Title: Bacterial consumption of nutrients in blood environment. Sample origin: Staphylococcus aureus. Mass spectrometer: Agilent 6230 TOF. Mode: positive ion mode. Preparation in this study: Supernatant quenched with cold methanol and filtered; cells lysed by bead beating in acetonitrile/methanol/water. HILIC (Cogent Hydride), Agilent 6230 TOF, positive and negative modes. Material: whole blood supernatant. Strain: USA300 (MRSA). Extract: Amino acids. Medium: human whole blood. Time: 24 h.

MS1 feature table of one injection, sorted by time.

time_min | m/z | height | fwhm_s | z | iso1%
1.79 | 79.048 | 9.1e3 | 11 | - | -
1.79 | 363.311 | 8.1e3 | 23 | - | -
1.79 | 776.345 | 7.3e3 | 21 | - | -
1.81 | 77.070 | 2.5e4 | 6 | - | -
1.81 | 377.320 | 2.0e4 | 6 | - | -
1.81 | 349.134 | 2.0e4 | 6 | - | -
1.81 | 328.278 | 1.7e4 | 6 | - | -
1.81 | 670.199 | 1.3e4 | 22 | 1 | 37
1.81 | 460.324 | 1.2e4 | 17 | - | -
1.81 | 462.209 | 8.5e3 | 18 | - | -
1.81 | 764.522 | 7.8e3 | 7 | - | -
1.81 | 766.531 | 7.3e3 | 12 | - | -
1.81 | 336.313 | 6.6e3 | 6 | - | -
1.83 | 57.012 | 3.7e4 | 6 | - | -
1.83 | 408.171 | 2.8e4 | 6 | - | -
1.83 | 425.163 | 9.8e3 | 7 | - | -
1.83 | 435.204 | 8.2e3 | 7 | - | -
1.84 | 199.105 | 1.5e4 | 9 | - | -
1.84 | 427.184 | 1.2e4 | 10 | - | -
1.84 | 616.132 | 1.2e4 | 23 | - | -
1.84 | 398.373 | 8.9e3 | 20 | - | -
1.84 | 407.339 | 6.5e3 | 12 | - | -
1.86 | 519.330 | 3.1e4 | 6 | - | -
1.86 | 352.113 | 2.6e4 | 16 | - | -
1.86 | 490.223 | 6.5e3 | 15 | - | -
1.88 | 723.489 | 1.1e4 | 19 | - | -
1.88 | 674.229 | 9.7e3 | 9 | - | -
1.88 | 465.376 | 7.1e3 | 12 | - | -
1.88 | 724.502 | 6.8e3 | 9 | - | -
1.89 | 652.250 | 3.7e4 | 12 | 1 | 35
1.89 | 519.334 | 3.0e4 | 20 | - | -
1.89 | 86.058 | 1.3e4 | 8 | - | -
1.89 | 553.182 | 1.3e4 | 10 | - | -
1.89 | 613.896 | 9.0e3 | 10 | - | -
1.89 | 740.523 | 8.1e3 | 9 | 1 | 60
1.89 | 283.280 | 7.1e3 | 17 | - | -
1.89 | 261.054 | 6.9e3 | 8 | - | -
1.89 | 470.109 | 6.4e3 | 5 | - | -
1.91 | 297.060 | 3.6e4 | 7 | - | -
1.91 | 411.182 | 3.6e4 | 24 | 1 | 22
1.91 | 75.043 | 3.4e4 | 8 | - | -
1.91 | 129.101 | 3.3e4 | 5 | - | -
1.91 | 468.111 | 2.6e4 | 142 | - | -
1.91 | 89.061 | 2.5e4 | 5 | - | -
1.91 | 657.273 | 2.3e4 | 27 | 1 | 35
1.91 | 116.060 | 1.5e4 | 5 | - | -
1.91 | 460.331 | 1.4e4 | 12 | - | -
1.91 | 416.860 | 1.0e4 | 9 | - | -
1.91 | 270.105 | 8.3e3 | 15 | - | -
1.91 | 205.089 | 7.4e3 | 7 | - | -
1.93 | 454.125 | 1.4e4 | 6 | - | -
1.93 | 457.222 | 1.0e4 | 9 | - | -
1.93 | 357.160 | 9.0e3 | 17 | - | -
1.93 | 371.196 | 8.0e3 | 12 | - | -
1.93 | 909.415 | 7.9e3 | 17 | - | -
1.93 | 241.092 | 6.6e3 | 6 | - | -
1.94 | 159.116 | 2.0e4 | 10 | - | -
1.94 | 421.353 | 1.2e4 | 23 | - | -
1.96 | 328.281 | 1.6e4 | 7 | - | -
1.96 | 453.201 | 1.2e4 | 5 | - | -
1.96 | 142.098 | 1.2e4 | 8 | - | -
1.96 | 475.164 | 7.0e3 | 12 | - | -
1.98 | 57.012 | 3.5e4 | 5 | - | -
1.98 | 294.200 | 3.4e4 | 5 | - | -
1.98 | 199.100 | 2.2e4 | 7 | - | -
1.98 | 349.133 | 2.1e4 | 7 | - | -
1.98 | 78.080 | 1.4e4 | 7 | - | -
1.98 | 458.374 | 1.4e4 | 7 | - | -
1.98 | 427.198 | 1.3e4 | 10 | - | -
1.98 | 322.177 | 1.3e4 | 7 | - | -
1.98 | 435.199 | 1.1e4 | 7 | - | -
1.98 | 447.347 | 8.0e3 | 22 | - | -
1.98 | 558.074 | 7.6e3 | 32 | - | -
1.98 | 108.074 | 7.2e3 | 5 | - | -
1.98 | 407.332 | 6.6e3 | 7 | - | -
1.99 | 496.285 | 3.0e4 | 7 | - | -
1.99 | 377.321 | 2.0e4 | 7 | - | -
1.99 | 614.136 | 1.8e4 | 33 | - | -
1.99 | 497.279 | 1.1e4 | 9 | - | -
2.01 | 410.180 | 3.1e4 | 7 | - | -
2.01 | 350.319 | 1.4e4 | 5 | - | -
2.01 | 399.241 | 1.2e4 | 7 | - | -
2.01 | 310.195 | 1.0e4 | 7 | - | -
2.01 | 363.139 | 9.2e3 | 5 | - | -
2.01 | 546.388 | 6.4e3 | 17 | - | -
2.01 | 548.297 | 6.4e3 | 10 | - | -
2.04 | 397.209 | 3.1e4 | 7 | 1 | 24
2.04 | 153.063 | 1.7e4 | 8 | - | -
2.04 | 591.252 | 9.9e3 | 9 | - | -
2.06 | 524.298 | 2.4e4 | 15 | - | -
2.06 | 524.374 | 1.0e4 | 42 | - | -
2.06 | 493.211 | 8.0e3 | 8 | - | -
2.06 | 108.082 | 6.8e3 | 15 | - | -
2.08 | 114.090 | 3.4e4 | 18 | - | -
2.08 | 533.252 | 1.8e4 | 9 | - | -
2.08 | 348.102 | 6.8e3 | 7 | - | -
2.08 | 478.283 | 6.4e3 | 14 | - | -
2.08 | 243.116 | 6.4e3 | 5 | - | -
2.09 | 492.190 | 1.2e4 | 11 | - | -
2.09 | 434.259 | 9.7e3 | 8 | - | -
2.11 | 210.136 | 3.9e4 | 5 | - | -
2.11 | 104.069 | 2.4e4 | 9 | - | -
2.11 | 525.300 | 7.4e3 | 13 | - | -
2.13 | 356.067 | 2.6e4 | 15 | - | -
2.13 | 123.090 | 2.4e4 | 8 | - | -
2.13 | 218.115 | 2.1e4 | 6 | - | -
2.13 | 526.316 | 1.0e4 | 13 | - | -
2.13 | 474.374 | 8.5e3 | 12 | - | -
2.13 | 219.114 | 7.8e3 | 8 | - | -
2.13 | 201.159 | 7.3e3 | 10 | - | -
2.13 | 553.102 | 6.8e3 | 8 | - | -
2.14 | 395.082 | 3.5e4 | 12 | 1 | 16
2.14 | 271.097 | 3.1e4 | 9 | - | -
2.14 | 399.307 | 1.5e4 | 7 | - | -
2.14 | 420.173 | 7.5e3 | 6 | - | -
2.14 | 394.156 | 6.8e3 | 19 | - | -
2.16 | 239.077 | 6.5e3 | 9 | - | -
2.18 | 169.099 | 7.3e3 | 9 | - | -
2.19 | 235.025 | 3.5e4 | 19 | - | -
2.19 | 145.025 | 3.0e4 | 9 | - | -
2.19 | 203.070 | 2.7e4 | 11 | - | -
2.19 | 296.029 | 2.0e4 | 4 | - | -
2.19 | 258.109 | 1.6e4 | 6 | - | -
2.19 | 358.984 | 1.3e4 | 195 | - | -
2.19 | 256.089 | 1.3e4 | 7 | - | -
2.19 | 365.171 | 1.3e4 | 65 | - | -
2.19 | 220.027 | 1.2e4 | 17 | - | -
2.19 | 408.182 | 1.2e4 | 9 | - | -
2.19 | 146.981 | 1.1e4 | 9 | - | -
2.19 | 469.115 | 8.4e3 | 109 | - | -
2.19 | 282.153 | 7.6e3 | 4 | - | -
2.19 | 342.337 | 7.5e3 | 8 | - | -
2.19 | 470.111 | 7.0e3 | 14 | - | -
2.19 | 236.013 | 6.7e3 | 9 | - | -
2.21 | 112.999 | 3.6e4 | 10 | - | -
2.21 | 297.062 | 3.4e4 | 8 | - | -
2.21 | 200.066 | 3.3e4 | 18 | 1 | 17
2.21 | 172.123 | 3.1e4 | 12 | - | -
2.21 | 181.041 | 2.5e4 | 6 | - | -
2.21 | 186.057 | 2.3e4 | 10 | - | -
2.21 | 173.057 | 2.3e4 | 7 | - | -
2.21 | 218.157 | 1.7e4 | 8 | - | -
2.21 | 187.045 | 1.4e4 | 6 | - | -
2.21 | 352.119 | 1.4e4 | 8 | - | -
2.21 | 561.220 | 1.3e4 | 23 | - | -
2.21 | 161.133 | 1.2e4 | 10 | - | -
2.21 | 80.973 | 1.2e4 | 11 | - | -
2.21 | 145.098 | 9.3e3 | 9 | - | -
2.21 | 261.055 | 9.1e3 | 15 | - | -
2.21 | 353.989 | 8.7e3 | 42 | - | -
2.21 | 387.157 | 8.4e3 | 21 | - | -
2.21 | 188.129 | 7.7e3 | 12 | - | -
2.21 | 515.418 | 6.9e3 | 5 | - | -
2.21 | 173.119 | 6.9e3 | 10 | - | -
2.21 | 270.108 | 6.8e3 | 10 | - | -
2.21 | 244.096 | 6.6e3 | 6 | - | -
2.21 | 115.088 | 6.4e3 | 11 | - | -
2.23 | 162.143 | 2.1e4 | 5 | - | -
2.23 | 153.103 | 2.0e4 | 8 | - | -
2.23 | 588.485 | 1.9e4 | 7 | 1 | 46
2.23 | 103.083 | 1.8e4 | 8 | - | -
2.23 | 348.147 | 9.1e3 | 6 | - | -
2.23 | 222.103 | 8.9e3 | 7 | - | -
2.23 | 205.095 | 8.6e3 | 13 | - | -
2.23 | 314.303 | 7.5e3 | 8 | - | -
2.24 | 496.288 | 3.7e4 | 9 | 1 | 35
2.24 | 597.294 | 1.9e4 | 10 | 1 | 37
2.24 | 185.095 | 1.6e4 | 11 | - | -
2.24 | 427.223 | 1.2e4 | 12 | - | -
2.24 | 144.115 | 8.6e3 | 7 | - | -
2.24 | 594.252 | 8.5e3 | 8 | - | -
2.26 | 599.404 | 1.7e4 | 8 | - | -
2.26 | 319.240 | 8.1e3 | 8 | - | -
2.26 | 518.262 | 7.7e3 | 7 | - | -
2.26 | 419.195 | 7.1e3 | 7 | - | -
2.26 | 651.450 | 6.9e3 | 23 | - | -
2.28 | 311.045 | 9.2e3 | 9 | - | -
2.28 | 369.249 | 8.5e3 | 45 | - | -
2.28 | 528.413 | 6.8e3 | 24 | - | -
2.29 | 533.251 | 3.2e4 | 7 | - | -
2.29 | 236.119 | 2.7e4 | 9 | - | -
2.29 | 571.276 | 2.1e4 | 11 | 1 | 39
2.29 | 300.206 | 1.7e4 | 29 | - | -
2.29 | 458.379 | 1.2e4 | 133 | - | -
2.29 | 534.263 | 1.1e4 | 4 | - | -
2.29 | 280.143 | 7.2e3 | 8 | - | -
2.31 | 261.135 | 2.9e4 | 25 | - | -
2.31 | 175.004 | 1.5e4 | 18 | - | -
2.31 | 474.379 | 1.4e4 | 9 | - | -
2.31 | 219.105 | 1.3e4 | 11 | - | -
2.31 | 522.369 | 1.3e4 | 9 | 1 | 35
2.31 | 237.120 | 9.9e3 | 4 | - | -
2.31 | 296.135 | 8.3e3 | 28 | - | -
2.31 | 235.143 | 7.5e3 | 11 | - | -
2.33 | 520.381 | 1.8e4 | 8 | - | -
2.33 | 256.177 | 1.7e4 | 27 | - | -
2.33 | 211.137 | 1.7e4 | 9 | - | -
2.33 | 372.256 | 9.8e3 | 11 | - | -
2.33 | 523.201 | 8.9e3 | 21 | - | -
2.33 | 522.230 | 8.7e3 | 5 | - | -
2.33 | 182.110 | 8.3e3 | 6 | - | -
2.33 | 595.349 | 7.7e3 | 5 | - | -
2.33 | 400.320 | 7.4e3 | 10 | - | -
2.33 | 341.143 | 6.7e3 | 6 | - | -
2.34 | 393.159 | 2.1e4 | 9 | - | -
2.34 | 284.047 | 1.1e4 | 8 | - | -
2.34 | 490.279 | 8.4e3 | 10 | - | -
2.36 | 387.079 | 1.2e4 | 5 | - | -
2.36 | 434.255 | 9.0e3 | 25 | - | -
2.38 | 637.108 | 2.4e4 | 5 | - | -
2.38 | 534.077 | 1.7e4 | 7 | - | -
2.38 | 507.037 | 1.5e4 | 8 | - | -
2.38 | 200.102 | 1.4e4 | 7 | - | -
2.38 | 553.302 | 1.2e4 | 14 | - | -
2.38 | 323.064 | 8.0e3 | 12 | - | -
2.38 | 452.387 | 7.6e3 | 9 | - | -
2.39 | 257.115 | 2.9e4 | 22 | - | -
2.41 | 501.070 | 2.0e4 | 6 | - | -
2.41 | 523.051 | 1.9e4 | 7 | - | -
2.41 | 773.080 | 1.6e4 | 6 | - | -
2.41 | 225.097 | 1.2e4 | 7 | - | -
2.41 | 626.083 | 1.2e4 | 6 | - | -
2.41 | 169.094 | 1.0e4 | 13 | - | -
2.43 | 224.001 | 3.7e4 | 10 | - | -
2.43 | 376.055 | 2.6e4 | 7 | - | -
2.43 | 398.037 | 1.4e4 | 7 | - | -
2.43 | 208.078 | 8.1e3 | 9 | - | -
2.43 | 143.049 | 7.1e3 | 7 | - | -
2.43 | 636.425 | 6.9e3 | 63 | - | -
2.43 | 746.039 | 6.6e3 | 5 | - | -
2.43 | 163.979 | 6.5e3 | 10 | - | -
2.43 | 292.068 | 6.3e3 | 5 | - | -
2.44 | 467.336 | 1.0e4 | 18 | - | -
2.44 | 474.031 | 9.6e3 | 6 | - | -
2.44 | 179.159 | 8.8e3 | 25 | - | -
2.44 | 174.141 | 7.2e3 | 5 | - | -
2.44 | 496.014 | 7.1e3 | 4 | - | -
2.44 | 325.324 | 6.9e3 | 72 | - | -
2.44 | 136.123 | 6.8e3 | 19 | - | -
2.44 | 263.184 | 6.4e3 | 30 | - | -
2.44 | 260.172 | 6.4e3 | 13 | - | -
2.46 | 159.155 | 1.0e4 | 86 | - | -
2.46 | 371.000 | 9.4e3 | 7 | - | -
2.46 | 273.022 | 9.1e3 | 7 | - | -
2.46 | 356.124 | 8.5e3 | 13 | - | -
2.46 | 470.111 | 8.0e3 | 13 | - | -
2.46 | 70.065 | 7.7e3 | 90 | - | -
2.46 | 258.117 | 7.3e3 | 10 | - | -
2.46 | 257.184 | 6.3e3 | 9 | - | -
2.48 | 73.068 | 2.9e4 | 103 | - | -
2.48 | 107.104 | 2.5e4 | 77 | - | -
2.48 | 497.207 | 1.7e4 | 33 | - | -
2.48 | 614.140 | 1.3e4 | 93 | - | -
2.48 | 145.099 | 1.2e4 | 8 | - | -
2.48 | 416.049 | 1.1e4 | 192 | - | -
2.48 | 408.184 | 1.0e4 | 16 | - | -
2.48 | 352.121 | 9.8e3 | 16 | - | -
2.48 | 55.052 | 8.6e3 | 60 | - | -
2.48 | 235.147 | 8.6e3 | 51 | - | -
2.48 | 414.043 | 6.7e3 | 45 | - | -
2.49 | 464.320 | 2.2e4 | 14 | - | -
2.49 | 181.042 | 1.9e4 | 20 | - | -
2.49 | 496.307 | 1.6e4 | 81 | - | -
2.49 | 149.117 | 1.4e4 | 59 | - | -
2.49 | 520.347 | 1.1e4 | 27 | - | -
2.49 | 176.142 | 8.6e3 | 157 | - | -
2.49 | 90.090 | 7.2e3 | 13 | - | -
2.49 | 471.215 | 7.2e3 | 16 | - | -
2.49 | 465.306 | 6.9e3 | 7 | - | -
2.51 | 116.069 | 2.7e4 | 40 | - | -
2.51 | 131.108 | 2.4e4 | 91 | - | -
2.51 | 130.090 | 2.2e4 | 101 | - | -
2.51 | 185.095 | 2.1e4 | 7 | - | -
2.51 | 200.071 | 2.1e4 | 11 | - | -
2.51 | 85.079 | 1.5e4 | 185 | - | -
2.51 | 222.104 | 1.4e4 | 15 | - | -
2.51 | 718.352 | 9.3e3 | 119 | - | -
2.51 | 412.187 | 7.9e3 | 42 | - | -
2.53 | 269.105 | 3.0e4 | 96 | 1 | 23
2.53 | 173.068 | 1.7e4 | 12 | - | -
2.53 | 256.267 | 1.3e4 | 96 | - | -
2.53 | 135.108 | 1.2e4 | 32 | - | -
2.53 | 644.558 | 1.2e4 | 49 | - | -
2.53 | 462.216 | 1.0e4 | 132 | - | -
2.53 | 221.099 | 8.9e3 | 7 | - | -
2.53 | 664.456 | 8.1e3 | 60 | - | -
2.53 | 1008.494 | 7.1e3 | 310 | - | -
2.53 | 497.301 | 6.5e3 | 11 | - | -
2.53 | 419.043 | 6.3e3 | 32 | - | -
2.54 | 305.164 | 3.1e4 | 12 | - | -
2.54 | 349.174 | 2.5e4 | 4 | - | -
2.54 | 162.144 | 2.4e4 | 62 | - | -
2.54 | 199.182 | 2.3e4 | 75 | - | -
2.54 | 597.292 | 2.1e4 | 11 | 1 | 42
2.54 | 216.197 | 1.9e4 | 80 | - | -
2.54 | 177.148 | 1.6e4 | 83 | - | -
2.54 | 391.288 | 1.5e4 | 78 | - | -
2.54 | 187.044 | 1.0e4 | 13 | - | -
2.54 | 93.091 | 1.0e4 | 84 | - | -
2.54 | 488.360 | 7.8e3 | 39 | - | -
2.54 | 381.206 | 7.2e3 | 45 | - | -
2.54 | 519.347 | 7.1e3 | 11 | - | -
2.56 | 103.088 | 2.0e4 | 82 | - | -
2.56 | 279.163 | 1.6e4 | 85 | - | -
2.56 | 284.297 | 1.4e4 | 87 | - | -
2.56 | 616.133 | 9.3e3 | 128 | - | -
2.56 | 173.127 | 9.1e3 | 9 | - | -
2.56 | 783.497 | 7.5e3 | 135 | - | -
2.56 | 528.310 | 7.4e3 | 11 | - | -
2.56 | 140.073 | 6.9e3 | 20 | - | -
2.56 | 259.185 | 6.6e3 | 12 | - | -
2.56 | 880.284 | 6.5e3 | 143 | - | -
2.58 | 571.275 | 2.4e4 | 11 | 1 | 40
2.58 | 504.312 | 1.6e4 | 12 | 1 | 40
2.58 | 194.060 | 1.2e4 | 16 | - | -
2.58 | 593.262 | 1.1e4 | 7 | - | -
2.58 | 244.194 | 9.3e3 | 19 | - | -
2.58 | 520.434 | 8.6e3 | 113 | - | -
2.58 | 625.211 | 8.3e3 | 11 | - | -
2.58 | 540.227 | 7.2e3 | 11 | - | -
2.59 | 603.230 | 1.6e4 | 21 | 1 | 30
2.59 | 202.087 | 1.4e4 | 6 | - | -
2.59 | 123.095 | 1.4e4 | 27 | - | -
2.59 | 322.188 | 1.3e4 | 68 | - | -
2.59 | 400.326 | 1.0e4 | 8 | - | -
2.59 | 524.382 | 9.1e3 | 44 | - | -
2.59 | 476.321 | 8.5e3 | 20 | - | -
2.59 | 275.073 | 7.9e3 | 16 | - | -
2.59 | 90.090 | 7.3e3 | 5 | - | -
2.59 | 524.284 | 7.3e3 | 8 | - | -
2.61 | 230.117 | 1.5e4 | 11 | - | -
2.61 | 195.109 | 9.5e3 | 4 | - | -
2.61 | 539.337 | 7.2e3 | 31 | - | -
2.63 | 216.100 | 3.6e4 | 16 | - | -
2.63 | 200.101 | 2.1e4 | 10 | - | -
2.63 | 226.181 | 1.1e4 | 119 | - | -
2.63 | 452.386 | 8.4e3 | 6 | - | -
2.63 | 365.943 | 7.8e3 | 12 | - | -
2.64 | 482.403 | 3.1e4 | 41 | 1 | 32
2.64 | 83.060 | 2.2e4 | 113 | - | -
2.64 | 283.285 | 2.1e4 | 83 | - | -
2.64 | 226.121 | 1.9e4 | 10 | - | -
2.64 | 399.193 | 7.4e3 | 6 | - | -
2.64 | 434.252 | 6.5e3 | 9 | - | -
2.68 | 137.054 | 3.4e4 | 8 | - | -
2.68 | 120.047 | 1.4e4 | 7 | - | -
2.68 | 208.080 | 7.5e3 | 12 | - | -
2.69 | 224.001 | 3.5e4 | 13 | - | -
2.69 | 300.270 | 2.5e4 | 10 | - | -
2.69 | 228.200 | 2.0e4 | 91 | - | -
2.69 | 356.327 | 1.4e4 | 5 | - | -
2.69 | 474.032 | 1.3e4 | 10 | - | -
2.69 | 225.096 | 1.3e4 | 12 | - | -
2.69 | 245.120 | 8.0e3 | 10 | - | -
2.69 | 434.256 | 7.7e3 | 17 | - | -
2.69 | 503.071 | 7.6e3 | 7 | - | -
2.69 | 172.067 | 6.4e3 | 6 | - | -
2.71 | 773.079 | 3.3e4 | 8 | 1 | 20
2.71 | 626.083 | 2.0e4 | 8 | - | -
2.71 | 751.097 | 1.0e4 | 5 | - | -
2.71 | 408.357 | 9.2e3 | 19 | - | -
2.71 | 599.047 | 8.6e3 | 6 | - | -
2.71 | 163.979 | 7.5e3 | 11 | - | -
2.71 | 265.029 | 6.9e3 | 9 | - | -
2.71 | 275.126 | 6.5e3 | 14 | - | -
2.71 | 1023.103 | 6.4e3 | 4 | - | -
2.73 | 501.070 | 3.0e4 | 8 | - | -
2.73 | 523.051 | 2.8e4 | 9 | - | -
2.73 | 398.037 | 2.7e4 | 10 | - | -
2.73 | 746.040 | 1.6e4 | 8 | - | -
2.73 | 196.087 | 1.5e4 | 9 | - | -
2.73 | 496.014 | 1.1e4 | 10 | - | -
2.73 | 362.174 | 9.5e3 | 8 | - | -
2.73 | 378.053 | 6.9e3 | 7 | - | -
2.73 | 525.049 | 6.3e3 | 7 | - | -
2.74 | 273.022 | 1.5e4 | 12 | - | -
2.74 | 371.000 | 1.4e4 | 13 | - | -
2.74 | 128.019 | 1.1e4 | 11 | - | -
2.74 | 292.069 | 8.6e3 | 7 | - | -
2.74 | 90.086 | 7.1e3 | 9 | - | -
2.74 | 768.022 | 6.8e3 | 8 | - | -
2.76 | 189.033 | 1.6e4 | 14 | - | -
2.76 | 468.379 | 1.1e4 | 6 | 1 | 42
2.76 | 517.996 | 6.5e3 | 8 | - | -
2.78 | 384.351 | 2.9e4 | 102 | - | -
2.78 | 148.005 | 2.8e4 | 15 | - | -
2.78 | 588.480 | 2.8e4 | 98 | - | -
2.78 | 392.981 | 1.1e4 | 12 | - | -
2.78 | 136.120 | 7.3e3 | 39 | - | -
2.78 | 245.984 | 6.6e3 | 14 | - | -
2.79 | 206.139 | 1.1e4 | 47 | - | -
2.79 | 268.109 | 8.6e3 | 7 | - | -
2.79 | 488.355 | 7.9e3 | 15 | - | -
2.81 | 344.232 | 1.9e4 | 44 | - | -
2.81 | 365.943 | 1.2e4 | 7 | - | -
2.81 | 452.391 | 8.7e3 | 7 | - | -
2.81 | 470.373 | 6.9e3 | 54 | - | -
2.81 | 470.110 | 6.6e3 | 61 | - | -
2.83 | 537.538 | 3.7e4 | 109 | 1 | 39
2.83 | 589.482 | 1.2e4 | 32 | - | -
